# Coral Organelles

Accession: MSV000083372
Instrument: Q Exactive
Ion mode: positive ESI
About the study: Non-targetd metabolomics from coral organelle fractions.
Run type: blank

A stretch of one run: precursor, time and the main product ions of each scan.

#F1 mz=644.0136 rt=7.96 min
{"peaks": [[417.3368, 6], [404.7717, 6], [392.3097, 15], [391.3064, 46], [375.0149, 8], [315.2289, 7], [200.1697, 6], [197.1299, 6], [193.0813, 8], [185.8975, 7], [174.0101, 6], [173.1149, 5], [173.0960, 7], [173.0112, 11], [172.0065, 10], [171.0139, 100], [157.0148, 11], [155.0146, 17], [152.9972, 8], [137.0128, 10], [122.0147, 6], [121.0136, 21]]}

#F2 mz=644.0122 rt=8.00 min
{"peaks": [[625.5947, 6], [392.2966, 6], [391.3069, 29], [373.2759, 7], [358.7509, 6], [319.2275, 6], [318.0063, 6], [309.2087, 6], [267.1895, 5], [259.2399, 5], [219.1038, 5], [174.0171, 9], [172.0199, 13], [171.0125, 100], [170.9774, 8], [155.0207, 21], [139.0233, 8], [96.0858, 9]]}

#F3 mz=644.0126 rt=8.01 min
{"peaks": [[644.0205, 8], [464.2525, 4], [393.2945, 5], [392.3031, 11], [391.3067, 25], [375.2871, 4], [327.1509, 4], [292.9893, 5], [180.0431, 4], [173.0862, 4], [173.0100, 6], [172.0133, 20], [171.0148, 100], [158.0022, 6], [155.0212, 20], [153.0056, 6], [138.0071, 5], [137.0059, 9], [122.9415, 4], [122.0101, 6], [121.0132, 8], [95.0856, 5]]}

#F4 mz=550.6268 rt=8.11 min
{"peaks": [[550.6318, 100], [549.0528, 6], [381.2988, 7], [373.7623, 6], [259.1355, 7], [255.2568, 6], [237.2260, 6], [235.0612, 7], [230.2248, 5], [203.9599, 5], [184.8892, 13], [179.0919, 7]]}

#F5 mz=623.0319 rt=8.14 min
{"peaks": [[623.0331, 73], [558.0179, 34], [541.0103, 12], [540.0074, 100], [477.9901, 39], [475.9920, 25], [457.9850, 8], [455.9880, 24], [415.9734, 13], [413.9782, 17], [395.9637, 6], [393.9712, 26], [373.9609, 5], [353.9577, 6], [351.9585, 7], [331.9532, 14], [309.9536, 5], [291.9364, 5], [290.9252, 5], [289.9445, 7], [287.9491, 4], [125.9913, 5]]}

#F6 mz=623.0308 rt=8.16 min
{"peaks": [[623.0341, 80], [558.0166, 40], [541.0082, 14], [540.0065, 100], [478.9867, 6], [477.9893, 47], [475.9929, 29], [457.9812, 7], [455.9865, 21], [415.9722, 18], [413.9777, 16], [395.9671, 7], [393.9696, 28], [391.9769, 5], [353.9559, 6], [351.9582, 12], [333.9503, 5], [331.9527, 15], [290.9278, 6], [289.9423, 7], [287.9461, 5], [125.9912, 5]]}

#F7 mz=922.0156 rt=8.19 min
{"peaks": [[922.0143, 100], [789.9819, 5], [677.9707, 4], [587.5422, 4], [493.4624, 3], [437.1868, 4], [399.1646, 4], [389.2441, 4], [368.2440, 4], [326.0731, 4], [284.8036, 3], [267.1477, 4], [226.1191, 3]]}

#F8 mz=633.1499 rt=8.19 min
{"peaks": [[373.0752, 13], [361.0206, 23], [360.0178, 15], [359.0618, 14], [359.0174, 15], [358.0587, 30], [357.0598, 100], [356.0607, 31], [355.0634, 48], [343.0168, 13], [305.0273, 13], [301.0397, 17], [300.0608, 24], [299.0521, 15], [287.0028, 19], [285.0094, 30], [227.0355, 24], [225.0406, 35], [224.0661, 29], [223.0594, 29], [149.0488, 14], [99.0825, 14]]}

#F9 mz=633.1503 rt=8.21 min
{"peaks": [[633.1494, 100], [361.0248, 9], [360.0259, 9], [358.0791, 5], [357.0667, 23], [356.0674, 9], [355.0679, 10], [301.0541, 14], [300.0595, 6], [299.0670, 16], [288.0036, 5], [287.0078, 16], [285.9953, 5], [285.0126, 12], [283.0448, 5], [282.0504, 5], [227.0403, 6], [226.0493, 5], [225.0663, 11], [225.0385, 14], [224.0649, 5], [223.0648, 14]]}

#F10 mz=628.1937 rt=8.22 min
{"peaks": [[373.0868, 16], [371.1006, 13], [360.0305, 9], [359.0289, 25], [357.0613, 14], [356.0697, 27], [355.0696, 100], [303.0193, 12], [301.0584, 16], [300.0614, 26], [299.0610, 49], [287.0058, 12], [286.0142, 19], [285.0094, 45], [281.0502, 15], [266.9965, 12], [226.0461, 10], [225.0440, 67], [224.0703, 10], [223.0623, 71], [171.0136, 44], [167.0559, 11]]}

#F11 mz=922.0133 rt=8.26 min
{"peaks": [[922.0123, 100], [764.5192, 4], [621.4219, 4], [522.9009, 3], [503.4016, 4], [453.9559, 3], [406.3379, 4], [361.2107, 4], [325.1593, 3], [225.1326, 3], [215.1395, 4], [175.0754, 3], [172.1353, 3], [166.1642, 3], [162.9017, 3], [125.0891, 4]]}

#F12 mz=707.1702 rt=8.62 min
{"peaks": [[707.1672, 100], [537.4865, 3], [431.0804, 7], [430.0840, 4], [373.0824, 5], [361.0117, 8], [359.0269, 8], [358.0236, 4], [357.0744, 14], [356.0722, 17], [355.0670, 14], [300.0661, 8], [299.0617, 4], [286.9995, 6], [285.0099, 10], [239.0955, 5], [227.0349, 7], [225.0469, 5], [224.0643, 7], [223.0649, 5], [167.0547, 5], [165.0920, 4]]}

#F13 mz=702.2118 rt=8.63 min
{"peaks": [[430.0934, 9], [429.0923, 14], [373.0819, 11], [371.0978, 18], [361.0254, 8], [360.0306, 20], [359.0271, 56], [357.0709, 21], [356.0707, 26], [355.0697, 100], [341.0166, 8], [303.0196, 9], [300.0609, 14], [299.0627, 57], [297.0847, 8], [286.0090, 13], [285.0092, 40], [281.0482, 10], [225.0443, 24], [224.0632, 8], [223.0636, 49], [167.0567, 14]]}

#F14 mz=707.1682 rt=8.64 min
{"peaks": [[707.1703, 100], [373.0965, 4], [361.0256, 11], [360.0279, 7], [359.0265, 7], [358.0728, 4], [357.0692, 16], [356.0656, 8], [355.0690, 10], [302.0558, 4], [301.0589, 10], [300.0649, 5], [299.0593, 13], [287.0106, 5], [286.0062, 5], [285.0101, 6], [227.0392, 4], [225.0445, 9], [224.0622, 4], [223.0636, 9], [168.0568, 3], [167.0573, 4]]}

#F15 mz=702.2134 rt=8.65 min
{"peaks": [[429.0893, 21], [373.0854, 11], [371.1011, 19], [361.0230, 11], [360.0292, 27], [359.0276, 79], [357.0687, 21], [356.0694, 25], [355.0682, 100], [301.0594, 11], [300.0624, 28], [299.0610, 88], [287.0072, 12], [286.0110, 13], [285.0105, 54], [281.0527, 12], [226.0426, 9], [225.0427, 35], [224.0637, 11], [223.0642, 68], [167.0568, 21], [149.0419, 10]]}

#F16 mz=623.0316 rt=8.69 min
{"peaks": [[623.0321, 83], [559.0182, 4], [558.0173, 31], [541.0086, 11], [540.0060, 100], [478.9814, 6], [477.9903, 39], [475.9914, 21], [457.9826, 7], [455.9864, 22], [415.9720, 16], [413.9748, 15], [395.9655, 5], [393.9699, 26], [353.9549, 5], [351.9583, 10], [333.9475, 4], [331.9547, 13], [290.9272, 5], [289.9439, 9], [287.9450, 4], [269.9373, 5]]}

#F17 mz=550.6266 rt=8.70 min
{"peaks": [[550.6253, 100], [535.3180, 3], [451.1901, 3], [381.2617, 4], [337.0949, 4], [335.0041, 3], [313.2912, 5], [299.3039, 5], [298.3534, 5], [296.2577, 12], [295.2714, 7], [282.2745, 14], [282.2389, 4], [280.2501, 4], [251.0872, 3], [213.1376, 3], [163.0721, 4], [142.0515, 3], [137.1037, 5], [133.1042, 4], [109.0341, 3], [97.1068, 4]]}

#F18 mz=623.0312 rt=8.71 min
{"peaks": [[623.0325, 85], [559.0187, 4], [558.0161, 33], [541.0106, 12], [540.0060, 100], [477.9882, 37], [475.9918, 19], [457.9809, 4], [455.9875, 18], [415.9729, 15], [413.9757, 15], [395.9657, 5], [393.9689, 26], [373.9612, 5], [353.9553, 5], [351.9584, 8], [331.9546, 12], [329.9561, 5], [291.9392, 5], [290.9265, 4], [289.9422, 5], [125.9917, 5]]}

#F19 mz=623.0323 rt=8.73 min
{"peaks": [[623.0332, 89], [558.0172, 34], [541.0056, 15], [540.0050, 100], [477.9882, 45], [475.9938, 23], [457.9831, 9], [455.9873, 23], [415.9717, 14], [413.9761, 17], [395.9648, 5], [393.9698, 29], [353.9527, 5], [351.9595, 11], [333.9491, 5], [331.9533, 18], [329.9565, 6], [291.9392, 5], [290.9275, 6], [289.9425, 8], [269.9356, 5], [125.9931, 6]]}

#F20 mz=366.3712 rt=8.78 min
{"peaks": [[366.3720, 18], [286.2991, 1], [285.2990, 14], [285.2486, 2], [284.2931, 100], [256.2513, 2], [242.2461, 1], [236.8718, 1], [201.2055, 1], [199.1509, 2], [198.1990, 1], [195.1876, 1], [186.1828, 1], [172.9807, 2], [168.1793, 2], [162.0367, 1], [158.1583, 1], [149.1215, 2], [144.1395, 1], [116.1051, 3], [107.9692, 2], [100.0740, 2]]}

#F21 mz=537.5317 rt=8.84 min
{"peaks": [[535.3183, 7], [500.2740, 6], [499.2713, 22], [465.3475, 6], [422.2313, 9], [383.1864, 12], [370.0831, 6], [366.1660, 19], [365.1657, 71], [327.1061, 6], [310.0662, 6], [309.1052, 100], [299.3023, 9], [283.2817, 15], [282.2783, 88], [281.3010, 15], [254.0439, 11], [253.0393, 72], [226.1803, 7], [181.0422, 7], [147.1101, 10], [135.1127, 6]]}

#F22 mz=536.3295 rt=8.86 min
{"peaks": [[499.2767, 6], [422.2291, 3], [421.2292, 12], [406.1916, 1], [383.1798, 3], [367.1713, 2], [366.1712, 21], [365.1669, 88], [350.1322, 2], [327.1144, 6], [311.1109, 1], [310.1074, 18], [309.1042, 100], [282.2807, 3], [271.0548, 6], [255.0457, 1], [254.0446, 13], [253.0424, 81], [177.0089, 2], [147.1168, 6]]}

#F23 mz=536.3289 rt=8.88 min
{"peaks": [[499.2726, 5], [477.2873, 1], [422.2303, 1], [421.2296, 7], [383.1770, 4], [367.1712, 3], [366.1692, 20], [366.1215, 1], [365.1657, 80], [350.1299, 1], [327.1138, 7], [311.1146, 2], [310.1068, 15], [309.1038, 97], [282.2823, 5], [271.0537, 5], [254.0457, 13], [253.0416, 100], [225.0443, 2], [177.0127, 2], [161.1323, 1], [147.1173, 7]]}

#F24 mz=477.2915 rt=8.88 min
{"peaks": [[383.1656, 2], [366.1715, 3], [365.1674, 16], [327.1161, 2], [311.1019, 2], [310.1092, 6], [309.1052, 35], [309.0467, 2], [294.0668, 1], [272.0568, 1], [271.0535, 6], [254.0434, 12], [253.0420, 100], [177.0112, 3], [153.0700, 2], [148.1183, 2], [147.1179, 13], [105.0625, 1]]}

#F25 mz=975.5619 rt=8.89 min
{"peaks": [[819.1721, 3], [817.6448, 5], [757.5128, 4], [604.3029, 3], [589.7543, 4], [503.4602, 3], [502.8501, 4], [500.2805, 24], [500.2285, 5], [499.2747, 100], [499.2175, 14], [345.9834, 3], [299.0609, 4], [286.8161, 4], [284.8191, 3], [229.0867, 4], [226.0457, 4], [216.1025, 4], [190.8972, 4], [180.0629, 4], [178.0582, 5], [96.9243, 3]]}

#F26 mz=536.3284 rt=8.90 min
{"peaks": [[499.2748, 7], [421.2357, 9], [379.7983, 4], [367.1588, 7], [366.1731, 25], [365.1667, 100], [365.1031, 3], [327.1162, 3], [310.3086, 3], [310.1037, 17], [309.1048, 100], [307.0998, 4], [300.3096, 3], [299.3134, 3], [283.2775, 6], [282.2791, 48], [281.2917, 7], [272.0607, 3], [271.0555, 8], [254.0471, 10], [253.0412, 86], [147.1194, 8]]}

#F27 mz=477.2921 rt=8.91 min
{"peaks": [[475.3905, 2], [392.3119, 3], [365.1697, 21], [335.1432, 3], [310.2601, 2], [310.1061, 2], [309.1016, 36], [309.0585, 3], [271.0553, 5], [254.0446, 13], [253.0433, 100], [251.0374, 4], [225.0961, 3], [197.1689, 3], [196.0604, 2], [194.0388, 3], [172.9991, 3], [171.0138, 5], [152.0458, 2], [147.1180, 14], [122.8338, 2], [119.0836, 2]]}

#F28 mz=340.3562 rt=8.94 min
{"peaks": [[340.3578, 100], [322.3299, 5], [246.2406, 6], [202.0761, 6], [193.1167, 5], [184.9755, 5], [177.1654, 10], [153.0544, 7], [149.0379, 7], [135.1134, 5], [128.1048, 5], [125.1326, 5], [125.0975, 6], [107.0825, 6], [102.0909, 7], [100.0661, 8]]}

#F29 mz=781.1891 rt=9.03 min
{"peaks": [[781.1866, 100], [431.0889, 4], [373.1046, 5], [371.0991, 5], [361.0268, 7], [360.0289, 10], [359.0260, 11], [358.0658, 5], [357.0666, 16], [356.0695, 14], [355.0664, 16], [341.0172, 3], [301.0592, 10], [300.0636, 7], [299.0623, 17], [287.0052, 8], [286.0108, 4], [285.0060, 11], [225.0462, 6], [224.0669, 6], [223.0617, 13], [167.0560, 4]]}

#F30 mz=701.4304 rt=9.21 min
{"peaks": [[701.4300, 100], [621.4809, 6], [614.5583, 6], [613.5610, 5], [489.0666, 5], [414.9334, 5], [411.3733, 5], [312.2950, 14], [311.2902, 18], [311.2345, 4], [300.0620, 6], [284.0338, 4], [258.1169, 5], [243.1035, 5], [238.1081, 6], [190.8996, 7], [184.8855, 6], [175.0997, 7], [174.0760, 6], [164.9303, 5], [140.8996, 7], [123.0426, 5]]}

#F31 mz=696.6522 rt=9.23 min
{"peaks": [[696.6448, 10], [577.5391, 3], [567.3201, 3], [495.2690, 4], [482.2929, 4], [318.8654, 3], [315.0679, 3], [312.2975, 24], [311.2922, 100], [311.2379, 5], [277.1368, 3], [272.9609, 3], [257.1593, 3], [250.0577, 4], [242.8456, 6], [218.0963, 3], [195.0664, 3], [190.9037, 14], [171.0094, 4], [146.9406, 3]]}

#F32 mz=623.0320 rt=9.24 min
{"peaks": [[623.0323, 81], [558.0172, 36], [541.0102, 12], [540.0063, 100], [478.9862, 6], [477.9911, 45], [475.9924, 22], [457.9828, 10], [455.9869, 23], [415.9741, 16], [413.9747, 17], [395.9650, 6], [393.9698, 28], [391.9733, 5], [373.9639, 5], [353.9547, 6], [351.9570, 9], [331.9540, 11], [309.9535, 5], [291.9395, 4], [289.9424, 11], [269.9375, 6]]}

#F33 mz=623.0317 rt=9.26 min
{"peaks": [[623.0319, 86], [558.0181, 32], [541.0100, 10], [540.0055, 100], [477.9910, 37], [475.9941, 21], [457.9854, 5], [455.9855, 19], [415.9723, 15], [413.9790, 17], [393.9703, 24], [353.9536, 4], [351.9597, 9], [333.9531, 6], [331.9526, 16], [329.9584, 5], [291.9363, 5], [290.9276, 4], [289.9433, 6], [287.9491, 6], [269.9380, 5], [125.9899, 4]]}

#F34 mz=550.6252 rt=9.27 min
{"peaks": [[550.6302, 100], [494.0236, 5], [488.5027, 5], [477.2493, 6], [353.1493, 9], [341.9234, 6], [325.0182, 6], [309.1836, 5], [298.3470, 9], [284.8119, 5], [282.2802, 18], [282.0996, 5], [235.0426, 5], [221.1140, 6], [201.0512, 6], [195.1013, 5], [162.9054, 5], [157.1083, 6]]}

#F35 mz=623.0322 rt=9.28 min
{"peaks": [[623.0327, 87], [559.0161, 6], [558.0172, 37], [541.0134, 12], [540.0046, 100], [477.9888, 39], [475.9936, 26], [457.9857, 7], [455.9850, 20], [415.9714, 13], [413.9775, 17], [393.9698, 28], [373.9626, 6], [353.9543, 6], [351.9595, 10], [333.9488, 6], [331.9521, 17], [329.9593, 7], [290.9277, 5], [289.9430, 8], [247.9311, 5], [245.9354, 5]]}

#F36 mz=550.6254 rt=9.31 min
{"peaks": [[550.6304, 100], [380.8022, 3], [340.1321, 4], [311.1531, 3], [298.3400, 5], [296.2784, 4], [249.0541, 4], [225.0427, 3], [214.0475, 3], [179.1080, 4], [111.1126, 4]]}

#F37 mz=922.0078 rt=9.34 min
{"peaks": [[922.0215, 100], [789.9952, 6], [583.4054, 11], [472.3415, 6], [412.9845, 6], [355.0632, 16], [343.1784, 6], [319.1403, 6], [290.9215, 5], [204.0474, 5], [195.1000, 6], [190.8997, 14], [114.0597, 8]]}

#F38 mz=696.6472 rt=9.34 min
{"peaks": [[696.6395, 9], [642.4701, 5], [620.1172, 4], [361.2687, 4], [357.1218, 4], [313.3023, 7], [312.3000, 28], [311.2929, 100], [295.0334, 4], [289.1441, 4], [238.1552, 5], [208.9081, 4], [197.0774, 5], [190.8996, 16], [135.0771, 4], [133.0678, 7], [119.0847, 4], [109.0661, 4]]}

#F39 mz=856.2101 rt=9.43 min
{"peaks": [[856.2123, 100], [432.0822, 6], [375.0788, 8], [374.0755, 7], [373.1031, 6], [371.0965, 8], [362.0242, 8], [361.0239, 13], [360.0274, 13], [359.0654, 7], [359.0247, 10], [358.0616, 14], [357.0688, 22], [356.0696, 16], [355.0674, 22], [301.0606, 7], [300.0588, 10], [299.0638, 28], [287.0079, 6], [285.0104, 10], [224.0620, 7], [223.0636, 14]]}

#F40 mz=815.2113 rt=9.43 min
{"peaks": [[418.9925, 10], [417.0424, 15], [415.0370, 23], [374.0781, 11], [373.0811, 15], [360.0277, 18], [359.0282, 35], [357.0667, 21], [356.0670, 44], [355.0689, 100], [344.9768, 11], [301.0590, 18], [300.0661, 18], [299.0603, 85], [286.0045, 10], [285.0099, 43], [281.0498, 15], [239.0954, 80], [225.0410, 26], [221.0861, 14], [167.0560, 38], [149.0485, 9]]}

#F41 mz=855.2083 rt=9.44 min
{"peaks": [[855.2090, 100], [430.0863, 11], [429.0886, 11], [373.0956, 13], [372.0995, 9], [371.1025, 11], [361.0236, 19], [360.0309, 21], [359.0311, 23], [358.0689, 12], [357.0675, 33], [356.0728, 37], [355.0684, 48], [301.0623, 12], [300.0608, 23], [299.0648, 33], [287.0123, 9], [286.0136, 11], [285.0101, 16], [226.0418, 10], [225.0428, 11], [223.0633, 18]]}

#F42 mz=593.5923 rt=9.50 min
{"peaks": [[363.1752, 5], [338.3510, 5], [327.3334, 18], [319.0171, 5], [311.3107, 15], [310.3098, 100], [309.3332, 8], [284.8110, 5], [282.2773, 6], [243.2345, 5], [241.0083, 5], [195.1083, 5], [191.1308, 6], [190.9050, 7], [189.0478, 5], [186.2177, 4], [169.1512, 5], [154.0806, 6], [107.0940, 7]]}

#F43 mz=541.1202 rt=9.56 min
{"peaks": [[541.1208, 100], [507.0779, 3], [361.0246, 6], [346.9702, 4], [345.9072, 3], [340.1557, 2], [301.0595, 8], [300.0620, 5], [299.2995, 3], [299.0636, 11], [283.2819, 4], [282.2839, 7], [281.2872, 2], [253.0327, 4], [227.0487, 3], [200.0839, 3], [199.0921, 3], [199.0615, 5], [186.1082, 3], [169.0511, 3], [167.0592, 3], [155.8074, 2]]}

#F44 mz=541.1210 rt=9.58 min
{"peaks": [[541.1183, 100], [419.0345, 2], [416.0381, 3], [360.0303, 2], [347.9669, 4], [346.9909, 2], [303.0581, 3], [302.0523, 4], [301.0627, 11], [300.0539, 4], [299.0623, 6], [296.0406, 2], [284.2963, 3], [282.2901, 4], [281.0517, 3], [241.0917, 2], [239.0912, 2], [190.0676, 2], [177.0553, 2], [169.0524, 3], [167.0556, 7], [151.9879, 2]]}

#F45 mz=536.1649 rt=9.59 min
{"peaks": [[416.0352, 7], [415.0344, 12], [359.0275, 10], [345.9712, 4], [344.9742, 16], [301.0628, 18], [300.0614, 26], [299.3050, 8], [299.0599, 100], [283.2821, 5], [283.0409, 4], [282.2778, 16], [281.2922, 4], [281.0511, 16], [253.0417, 4], [239.0949, 12], [225.0433, 11], [224.0624, 5], [223.0602, 9], [168.0542, 4], [167.0539, 44], [149.0444, 8]]}

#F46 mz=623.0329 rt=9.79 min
{"peaks": [[623.0327, 73], [558.0137, 28], [541.0027, 15], [540.0054, 100], [477.9872, 32], [475.9944, 26], [457.9870, 6], [455.9843, 28], [415.9725, 16], [413.9764, 14], [395.9680, 9], [393.9696, 27], [353.9536, 8], [351.9619, 9], [333.9463, 6], [331.9556, 8], [329.9539, 8], [311.9461, 7], [290.9291, 6], [289.9435, 11], [287.9471, 7], [269.9331, 6]]}

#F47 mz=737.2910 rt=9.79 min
{"peaks": [[735.3924, 6], [571.3814, 10], [570.3735, 20], [569.3787, 100], [569.2994, 6], [559.1315, 5], [553.2657, 5], [518.4396, 6], [457.2542, 26], [433.0405, 6], [427.2005, 5], [399.9975, 6], [386.9420, 6], [346.1177, 7], [242.1362, 7], [235.1677, 6], [197.0793, 6], [190.9028, 6], [181.0042, 5], [135.1194, 10], [109.0994, 7]]}

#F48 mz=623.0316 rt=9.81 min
{"peaks": [[623.0314, 83], [558.0167, 37], [541.0045, 11], [540.0060, 100], [477.9856, 34], [476.9928, 6], [475.9938, 27], [457.9855, 8], [455.9863, 28], [415.9734, 22], [413.9773, 22], [393.9677, 30], [353.9530, 12], [352.9435, 7], [351.9608, 8], [331.9555, 12], [329.9591, 6], [291.9308, 6], [289.9449, 10], [287.9438, 7], [269.9370, 6], [248.9762, 6]]}

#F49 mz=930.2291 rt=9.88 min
{"peaks": [[930.2312, 100], [431.0878, 14], [430.0864, 9], [373.0830, 9], [372.1003, 9], [371.0988, 13], [362.0219, 10], [361.0214, 14], [360.0261, 9], [359.0692, 8], [359.0322, 13], [358.0690, 13], [357.0676, 36], [356.0701, 29], [355.0697, 27], [301.0559, 18], [300.0533, 11], [299.0618, 24], [286.0163, 8], [285.0077, 10], [225.0576, 15], [223.0630, 8]]}

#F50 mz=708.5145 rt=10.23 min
{"peaks": [[704.4554, 4], [665.4916, 4], [664.4548, 19], [663.4555, 43], [609.4076, 16], [608.4026, 27], [607.3859, 61], [590.4796, 5], [553.3293, 10], [552.3311, 35], [551.3275, 100], [497.2714, 7], [496.2721, 39], [495.2648, 99], [456.9955, 4], [439.2045, 22], [439.1293, 7], [393.2671, 5], [340.9638, 5], [271.0858, 5], [247.0504, 4], [175.0402, 4]]}

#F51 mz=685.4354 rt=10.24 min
{"peaks": [[685.4344, 100], [496.2648, 1]]}

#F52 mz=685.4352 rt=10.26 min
{"peaks": [[685.4349, 100]]}

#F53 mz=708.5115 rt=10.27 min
{"peaks": [[665.4603, 5], [664.4576, 21], [663.4527, 37], [609.3962, 6], [608.3925, 28], [607.3891, 72], [607.2753, 2], [553.3328, 7], [552.3311, 30], [551.3266, 100], [497.2687, 5], [496.2679, 29], [496.2108, 1], [495.2643, 96], [440.2037, 4], [439.2023, 18], [383.1400, 2], [363.1655, 1]]}

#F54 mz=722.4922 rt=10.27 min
{"peaks": [[686.4404, 7], [685.4355, 100], [685.3003, 2], [664.4561, 3], [663.4526, 9], [609.4055, 2], [608.3923, 6], [607.3901, 18], [553.3317, 2], [552.3331, 6], [551.3281, 24], [497.2744, 2], [496.2678, 9], [495.2641, 26], [440.2037, 1], [439.2042, 5]]}

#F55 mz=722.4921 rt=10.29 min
{"peaks": [[703.4484, 1], [686.4351, 5], [685.4377, 100], [685.3152, 3], [664.4501, 3], [663.4474, 8], [609.3965, 2], [608.3939, 9], [607.3901, 13], [607.3341, 2], [607.2975, 1], [553.3298, 2], [552.3279, 9], [551.3235, 14], [497.2671, 2], [496.2686, 6], [495.2619, 18], [495.1913, 1], [440.2050, 2], [439.2000, 6], [383.1424, 2]]}

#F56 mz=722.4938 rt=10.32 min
{"peaks": [[686.4389, 7], [685.4341, 100], [664.4426, 5], [663.4462, 7], [609.4108, 3], [608.3970, 4], [607.3940, 19], [552.3365, 8], [551.3254, 27], [496.2730, 10], [495.2695, 16], [450.8951, 3], [440.1505, 3], [439.1946, 5], [363.1554, 3], [317.9356, 3], [302.7992, 3], [273.0916, 3], [237.0913, 3], [230.9362, 3], [219.0417, 3], [162.0503, 3]]}

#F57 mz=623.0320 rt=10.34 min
{"peaks": [[623.0314, 100], [558.0177, 52], [541.0031, 16], [540.0051, 97], [477.9806, 41], [475.9911, 35], [456.9879, 10], [455.9899, 40], [415.9728, 28], [413.9768, 19], [395.9677, 16], [393.9652, 20], [373.9550, 10], [351.9582, 14], [334.9490, 10], [333.9491, 16], [331.9623, 13], [290.9307, 10], [288.9966, 10], [269.9340, 9], [243.9428, 15], [208.9666, 14]]}

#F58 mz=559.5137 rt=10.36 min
{"peaks": [[559.5131, 100], [372.1594, 5], [343.2174, 4], [328.9808, 6], [307.1811, 5], [305.1313, 6], [297.0438, 4], [253.1056, 5], [223.0959, 5], [202.0430, 5], [198.9914, 5], [187.1046, 4], [184.8879, 10], [182.8995, 5], [179.9716, 4], [141.0681, 5], [107.9708, 7], [103.0003, 5]]}

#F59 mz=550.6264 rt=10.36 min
{"peaks": [[503.1597, 36], [489.1570, 39], [467.1422, 35], [407.2152, 43], [303.0092, 43], [298.3436, 100], [298.3137, 59], [293.1651, 40], [280.9253, 49], [278.1093, 33], [273.1088, 35], [270.0553, 36], [263.1136, 40], [260.8909, 35], [237.1037, 36], [230.0158, 36], [209.0712, 43], [183.0868, 36], [145.0132, 41], [137.0939, 35], [123.0420, 45]]}

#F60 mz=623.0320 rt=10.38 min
{"peaks": [[623.0330, 100], [558.0223, 34], [540.0048, 97], [477.9943, 53], [475.9928, 42], [457.9785, 11], [455.9912, 20], [415.9640, 16], [413.9754, 12], [395.9674, 10], [393.9724, 21], [373.9694, 13], [371.9844, 10], [351.9583, 15], [349.9586, 9], [331.9563, 19], [290.9314, 9], [287.9429, 10], [269.9316, 12], [247.9292, 10], [245.9161, 9], [186.9587, 13]]}

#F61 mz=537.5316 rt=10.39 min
{"peaks": [[521.2451, 3], [452.3854, 3], [408.7804, 3], [365.1632, 3], [363.1762, 3], [363.0982, 3], [351.2641, 4], [351.0302, 4], [330.9756, 3], [317.0024, 4], [309.0991, 4], [300.3084, 11], [299.3007, 11], [285.2950, 4], [283.2772, 25], [282.2774, 100], [281.2941, 15], [277.1440, 3], [244.0472, 4], [222.8496, 3], [187.0992, 3], [175.0379, 3]]}

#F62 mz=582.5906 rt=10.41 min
{"peaks": [[579.3558, 1], [539.5401, 1], [538.5422, 2], [537.5331, 4], [343.2193, 1], [321.0435, 1], [304.0110, 1], [300.3000, 5], [299.3046, 29], [299.2624, 2], [296.8940, 1], [284.2892, 2], [283.2791, 18], [282.2777, 100], [282.1915, 1], [281.2937, 15], [277.1447, 1], [254.2419, 2], [254.0550, 1], [209.0780, 1], [185.8821, 1], [175.0165, 1]]}

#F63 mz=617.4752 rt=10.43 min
{"peaks": [[615.5767, 11], [560.5194, 42], [560.4283, 2], [559.5168, 100], [559.4452, 7], [540.0129, 5], [495.1075, 2], [323.1649, 2], [301.8785, 2], [273.0811, 2], [270.9896, 2], [265.1111, 2], [230.0761, 2], [184.8884, 2], [181.0857, 2], [179.1802, 2], [174.0073, 2], [161.0518, 2], [140.0680, 2]]}
